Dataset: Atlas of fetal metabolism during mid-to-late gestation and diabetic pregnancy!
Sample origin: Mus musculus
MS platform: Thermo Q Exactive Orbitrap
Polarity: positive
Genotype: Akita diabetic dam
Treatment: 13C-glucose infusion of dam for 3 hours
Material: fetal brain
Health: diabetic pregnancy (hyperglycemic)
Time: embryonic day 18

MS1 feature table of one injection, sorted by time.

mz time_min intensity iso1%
181.1220 0.98 4.1e3 -
89.0714 0.98 3.9e3 -
212.0523 1.03 2.0e4 -
212.0746 1.03 1.3e4 -
104.0989 1.03 1.1e4 -
212.1161 1.03 1.1e4 -
234.1715 1.03 6.1e3 -
230.1171 1.03 4.0e3 -
128.1069 1.09 5.2e3 -
234.0644 1.09 4.4e3 -
207.1336 1.09 4.4e3 -
382.0397 1.09 4.3e3 -
118.0820 1.09 4.0e3 -
171.0548 1.15 7.7e3 -
224.0912 1.15 4.7e3 -
204.1594 1.15 4.3e3 -
243.1375 1.20 8.3e3 -
423.2479 1.20 5.1e3 -
315.1575 1.32 1.3e5 -
342.2013 1.32 3.3e4 -
212.0611 1.37 5.4e4 -
400.2434 1.42 1.7e5 -
672.3411 1.42 1.6e5 -
876.5572 1.42 1.2e5 -
447.3463 1.47 1.8e5 -
676.4901 1.47 1.8e5 -
724.5259 1.47 1.6e5 -
854.5673 1.47 1.6e5 -
370.2767 1.47 1.5e5 -
89.8419 1.47 1.4e5 -
441.7872 1.47 1.3e5 -
485.2891 1.47 1.1e5 -
81.2816 1.47 1.1e5 -
716.5204 1.47 1.1e5 -
90.0659 1.47 7.8e4 -
256.8502 1.52 1.9e5 -
526.4309 1.52 1.9e5 -
84.3962 1.52 1.8e5 -
87.0628 1.52 1.8e5 -
570.4563 1.52 1.8e5 -
304.2478 1.52 1.8e5 -
71.0848 1.52 1.7e5 -
496.4200 1.52 1.7e5 -
726.5052 1.52 1.7e5 -
468.3886 1.52 1.7e5 -
391.2837 1.52 1.6e5 -
424.3625 1.52 1.6e5 -
351.2427 1.52 1.5e5 -
536.1651 1.52 1.5e5 -
614.4823 1.52 1.4e5 -
300.6998 1.52 1.4e5 -
399.2495 1.52 1.4e5 -
744.5533 1.52 1.3e5 -
540.4460 1.52 1.3e5 -
504.0267 1.52 1.3e5 -
344.2611 1.52 1.3e5 -
89.7295 1.52 1.3e5 -
720.5516 1.52 1.3e5 -
87.3992 1.52 1.2e5 -
78.3910 1.52 9.6e4 -
84.7315 1.52 9.5e4 -
600.4674 1.52 8.9e4 -
86.7273 1.52 8.9e4 -
762.5037 1.52 8.7e4 -
554.1756 1.52 8.1e4 -
584.4718 1.52 7.5e4 -
293.1903 1.56 2.0e5 -
752.5153 1.56 1.9e5 -
341.3156 1.56 1.9e5 -
452.3940 1.56 1.9e5 -
718.5722 1.56 1.8e5 -
364.3414 1.56 1.8e5 -
557.5034 1.56 1.6e5 -
142.1225 1.56 1.6e5 -
78.6149 1.56 1.5e5 -
794.6023 1.56 1.5e5 -
336.3100 1.56 1.5e5 -
306.2994 1.56 1.4e5 -
589.5653 1.56 1.4e5 -
299.2579 1.56 1.3e5 -
212.2005 1.56 1.3e5 -
774.5411 1.56 1.3e5 -
389.2533 1.56 1.2e5 -
792.5880 1.56 1.2e5 -
81.6169 1.56 1.2e5 -
564.9145 1.56 1.2e5 -
72.0441 1.61 1.9e5 -
295.2736 1.61 1.9e5 -
83.0851 1.61 1.9e5 -
294.2059 1.61 1.7e5 -
140.8858 1.61 1.6e5 -
256.1551 1.61 1.5e5 -
320.3153 1.61 1.4e5 -
380.3363 1.61 1.4e5 -
564.6960 1.61 1.3e5 -
432.2372 1.61 1.2e5 -
226.2162 1.61 1.2e5 -
271.2261 1.61 1.0e5 -
81.0694 1.61 1.0e5 -
70.8198 1.61 9.8e4 -
